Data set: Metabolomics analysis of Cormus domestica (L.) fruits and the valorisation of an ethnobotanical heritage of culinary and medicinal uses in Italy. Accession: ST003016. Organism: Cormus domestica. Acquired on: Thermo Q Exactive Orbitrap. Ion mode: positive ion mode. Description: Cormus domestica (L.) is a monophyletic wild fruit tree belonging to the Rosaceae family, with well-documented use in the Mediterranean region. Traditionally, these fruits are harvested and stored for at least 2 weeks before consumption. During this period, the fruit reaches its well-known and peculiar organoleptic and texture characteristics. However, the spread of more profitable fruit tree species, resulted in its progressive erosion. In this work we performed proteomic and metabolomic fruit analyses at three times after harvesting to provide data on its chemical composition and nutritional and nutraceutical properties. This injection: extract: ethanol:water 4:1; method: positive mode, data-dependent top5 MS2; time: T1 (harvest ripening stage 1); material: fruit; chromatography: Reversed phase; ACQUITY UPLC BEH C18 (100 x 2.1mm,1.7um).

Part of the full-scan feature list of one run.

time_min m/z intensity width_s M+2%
3.97 393.0580 8.0e5 3 -
3.97 454.0189 7.4e5 4 -
3.97 385.1128 7.2e5 3 -
3.97 362.1808 7.2e5 3 -
3.97 463.0213 6.6e5 3 -
3.97 223.1414 6.4e5 3 -
3.97 260.1492 6.4e5 9 -
3.98 239.0888 4.4e6 3 -
3.98 387.1623 2.3e6 4 -
3.98 234.1334 9.1e5 3 -
4.00 147.0439 2.9e6 4 -
4.00 165.0546 2.8e6 4 -
4.00 369.1154 2.5e6 4 -
4.00 347.1335 2.3e6 4 -
4.00 179.0702 2.2e6 4 -
4.00 365.0633 9.0e5 3 -
4.00 213.0743 6.0e5 9 -
4.01 305.1570 5.6e6 4 -
4.01 313.1620 2.3e6 4 -
4.01 319.1362 1.8e6 6 -
4.01 124.0756 1.6e6 4 -
4.01 283.1750 1.2e6 4 -
4.01 281.0994 1.1e6 7 -
4.01 300.2016 1.1e6 4 -
4.01 433.1678 9.8e5 4 -
4.02 475.1920 5.2e6 4 -
4.02 199.0575 2.7e6 4 -
4.02 245.1382 1.4e6 3 -
4.02 248.5598 1.0e6 3 -
4.02 220.1178 5.5e5 5 -
4.04 455.1521 4.2e6 3 -
4.04 450.1967 1.7e6 3 -
4.05 395.1310 2.2e6 3 -
4.05 115.0389 1.8e6 13 -
4.06 231.1126 4.0e6 4 -
4.06 195.0988 1.6e6 7 -
4.06 143.0337 1.5e6 4 -
4.06 279.0838 1.3e6 4 -
4.08 307.0923 4.9e6 4 -
4.08 225.0756 2.8e6 3 -
4.08 409.1102 2.8e6 3 -
4.08 329.0742 2.4e6 4 -
4.08 207.0652 2.0e6 3 -
4.08 223.0938 1.8e6 5 -
4.08 547.1443 8.0e5 3 -
4.08 295.1652 7.7e5 3 -
4.08 404.1548 7.4e5 3 -
4.08 497.1073 6.1e5 3 -
4.08 729.1636 5.7e5 4 -
4.08 707.1818 5.3e5 3 -
4.09 281.1358 2.5e6 4 -
4.09 171.0986 1.2e6 20 -
4.09 127.0751 1.1e6 7 -
4.09 241.1433 5.3e5 3 -
4.10 237.1095 1.4e6 5 -
4.10 519.2045 8.5e5 4 -
4.12 313.1620 3.4e6 5 -
4.13 391.1572 2.6e6 3 -
4.13 329.1569 1.5e6 6 -
4.13 381.1154 1.3e6 4 -
4.13 137.9799 5.3e5 190 -
4.15 867.2125 1.5e6 4 -
4.16 265.1045 2.9e6 4 -
4.16 341.1570 1.2e6 4 -
4.16 260.1491 9.9e5 3 -
4.16 147.0439 6.7e5 4 -
4.16 299.1464 5.6e5 10 -
4.17 307.0790 1.9e6 3 -
4.17 312.1652 1.6e6 4 -
4.17 321.0967 1.0e6 4 -
4.17 214.1435 8.4e5 4 -
4.17 151.0389 7.3e5 28 -
4.19 307.0924 4.6e6 3 -
4.19 111.0440 2.9e6 204 -
4.19 123.0803 2.8e6 5 -
4.19 329.0742 2.0e6 3 -
4.19 186.1124 1.7e6 4 -
4.19 295.1151 1.4e6 5 -
4.19 290.1597 6.3e5 3 -
4.20 395.0947 3.8e6 3 -
4.20 390.1393 1.3e6 3 -
4.20 262.1648 1.3e6 4 -
4.20 385.2808 1.0e6 3 -
4.20 290.1960 1.0e6 3 -
4.20 367.1960 8.1e5 4 -
4.21 171.1014 7.0e6 3 -
4.21 185.1145 5.1e6 3 -
4.21 163.0388 4.1e6 4 -
4.21 188.1280 3.9e6 3 -
4.21 125.0960 3.8e6 3 -
4.21 271.1151 2.6e6 6 -
4.21 225.1093 2.0e6 4 -
4.21 109.1011 1.9e6 8 -
4.21 216.1593 1.9e6 3 -
4.21 309.1307 1.1e6 11 -
4.21 195.0654 1.1e6 5 -
4.21 281.0995 1.0e6 5 -
4.21 291.0474 8.3e5 3 -
4.21 209.0573 8.1e5 3 -
4.21 577.1339 7.4e5 6 -
4.23 143.0337 1.5e6 8 -
4.23 183.0625 1.4e6 4 -
4.23 213.1093 1.1e6 4 -
4.23 146.9802 7.9e5 42 -
4.23 375.1260 7.7e5 3 -
4.23 189.1120 7.1e5 4 -
4.23 159.1015 6.6e5 3 -
4.23 335.1335 6.2e5 3 -
4.24 293.0995 2.9e6 3 -
4.24 265.1545 1.6e6 4 -
4.24 288.1441 9.1e5 3 -
4.24 177.0545 8.9e5 5 -
4.24 271.1515 6.9e5 4 -
4.25 313.0681 3.8e6 4 -
4.25 139.0388 2.9e6 5 -
4.27 187.1328 2.5e6 9 -
4.27 115.0388 1.6e6 4 -
4.27 144.9821 1.5e6 41 -
4.27 207.0625 1.2e6 4 -
4.28 318.0948 6.0e6 4 -
4.28 283.1152 5.4e6 4 -
4.28 317.1207 4.7e6 3 -
4.28 313.1393 2.7e6 3 -
4.28 278.1598 1.3e6 3 -
4.28 389.1416 8.8e5 3 -
4.28 312.1652 7.1e5 3 -
4.28 371.1674 6.9e5 4 -
4.28 306.1910 6.8e5 4 -
4.28 299.1464 5.5e5 3 -
4.30 123.0439 3.2e6 5 -
4.30 360.1651 1.9e6 3 -
4.30 163.0752 1.2e6 4 -
4.30 133.0647 1.0e6 5 -
4.30 165.0909 1.0e6 5 -
4.31 239.1251 1.7e6 4 -
4.31 253.1409 1.6e6 4 -
4.32 153.0909 6.2e6 4 -
4.32 473.1052 5.6e6 3 -
4.32 171.1017 5.0e6 3 -
4.32 125.0960 3.4e6 4 -
4.32 271.0599 3.4e6 5 -
4.32 188.1280 2.6e6 3 -
4.32 451.1232 1.8e6 3 -
4.32 235.0939 1.6e6 4 -
4.32 216.1593 1.3e6 3 -
4.32 155.0702 1.2e6 4 -
4.32 243.0651 1.1e6 3 -
4.32 230.1385 5.4e5 4 -
4.34 225.1094 4.2e6 4 -
4.34 115.0389 1.7e6 9 -
4.34 127.0752 1.6e6 6 -
4.34 220.1542 9.5e5 3 -
4.34 219.0626 8.9e5 4 -
4.34 237.0732 7.9e5 9 -
4.34 358.2698 6.7e5 3 -
4.35 265.1045 2.9e6 4 -
4.35 377.1416 1.1e6 7 -
4.35 277.1522 9.3e5 3 -
4.35 260.1492 8.5e5 4 -
4.35 403.1572 8.1e5 7 -
4.35 253.0681 5.9e5 5 -
4.36 271.1151 6.6e6 4 -
4.36 283.1152 5.5e6 4 -
4.36 245.1858 1.8e6 3 -
4.36 187.1327 1.7e6 7 -
4.36 309.1307 1.7e6 6 -
4.36 185.0809 1.3e6 4 -
4.36 390.1813 9.8e5 4 -
4.38 349.1831 4.3e6 4 -
4.38 281.1359 3.5e6 3 -
4.38 290.1597 3.0e6 3 -
4.38 353.0842 2.6e6 4 -
4.38 227.1257 2.0e6 6 -
4.38 347.1311 1.9e6 3 -
4.38 363.1624 1.5e6 4 -
4.38 273.1331 1.2e6 3 -
4.38 344.2277 1.1e6 4 -
4.38 318.1910 9.8e5 5 -
4.38 327.2012 8.7e5 4 -
4.38 248.1491 5.4e5 5 -
4.39 253.1045 4.2e6 6 -
4.39 436.2176 2.4e6 3 -
4.39 137.0596 1.9e6 5 -
4.39 165.0900 1.9e6 7 -
4.39 361.1467 1.3e6 3 -
4.39 355.1021 6.7e5 6 -
4.40 239.0888 4.3e6 9 -
4.40 183.1015 3.0e6 19 -
4.40 163.0388 2.5e6 6 -
4.40 143.0337 1.4e6 5 -
4.40 234.1334 1.4e6 6 -
4.40 389.1419 1.1e6 3 -
4.40 377.0841 9.1e5 3 -
4.42 185.1145 6.7e6 3 -
4.42 127.1116 1.7e6 4 -
4.42 262.1648 1.6e6 4 -
4.42 145.1222 1.4e6 3 -
4.42 245.1382 1.4e6 4 -
4.42 129.0909 1.2e6 6 -
4.42 290.1961 1.1e6 3 -
